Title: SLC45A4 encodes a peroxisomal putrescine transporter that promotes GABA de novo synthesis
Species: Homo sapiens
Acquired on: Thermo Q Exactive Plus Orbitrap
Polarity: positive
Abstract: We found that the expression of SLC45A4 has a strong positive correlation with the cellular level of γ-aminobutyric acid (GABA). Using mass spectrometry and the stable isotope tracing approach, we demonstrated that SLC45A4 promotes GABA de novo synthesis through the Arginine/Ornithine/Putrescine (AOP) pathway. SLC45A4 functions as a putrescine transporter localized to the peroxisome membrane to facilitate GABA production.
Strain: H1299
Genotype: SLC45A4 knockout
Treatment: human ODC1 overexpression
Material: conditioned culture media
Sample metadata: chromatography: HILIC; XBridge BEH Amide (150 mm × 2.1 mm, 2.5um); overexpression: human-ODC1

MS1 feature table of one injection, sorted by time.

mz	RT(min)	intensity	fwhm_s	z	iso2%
95.086	16.85	5.1e4	70	-	-
143.082	16.85	4.7e4	6	-	-
187.144	16.85	4.6e4	17	-	-
272.259	16.85	4.5e4	8	-	-
448.276	16.85	4.5e4	4	-	-
178.023	16.86	1.6e5	140	-	-
184.118	16.86	1.2e5	136	-	-
376.212	16.87	5.8e4	43	-	-
606.370	16.87	4.8e4	9	-	-
153.091	16.88	7.1e4	152	-	-
211.096	16.88	7.8e4	2	-	-
111.067	16.89	4.6e4	15	-	-
135.102	16.89	5.5e4	72	-	-
265.177	16.89	5.2e4	37	-	-
255.207	16.89	4.6e4	5	-	-
176.092	16.89	4.6e4	5	-	-
220.926	16.90	1.6e5	130	-	-
446.260	16.91	4.6e4	13	-	-
252.189	16.91	4.4e4	3	-	-
169.123	16.91	4.4e4	4	-	-
147.113	16.91	5.0e4	31	-	-
112.113	16.92	5.5e4	80	-	-
239.164	16.92	4.6e4	2	-	-
129.139	16.93	5.0e4	52	-	-
216.123	16.93	4.4e4	11	-	-
211.096	16.93	6.9e4	8	-	-
451.289	16.93	5.7e4	23	-	-
143.082	16.93	4.6e4	3	-	-
181.123	16.93	4.4e4	11	-	-
254.160	16.94	1.9e5	374	-	-
164.930	16.94	1.8e5	155	-	-
124.097	16.94	7.3e4	152	-	-
210.930	16.94	4.6e4	7	-	-
284.186	16.94	4.6e4	6	-	-
119.086	16.95	8.3e4	158	-	-
261.131	16.95	5.4e4	35	-	-
214.180	16.96	4.6e4	12	-	-
141.091	16.96	4.4e4	29	-	-
208.118	16.97	5.9e4	253	-	-
120.056	16.98	7.8e4	648	-	-
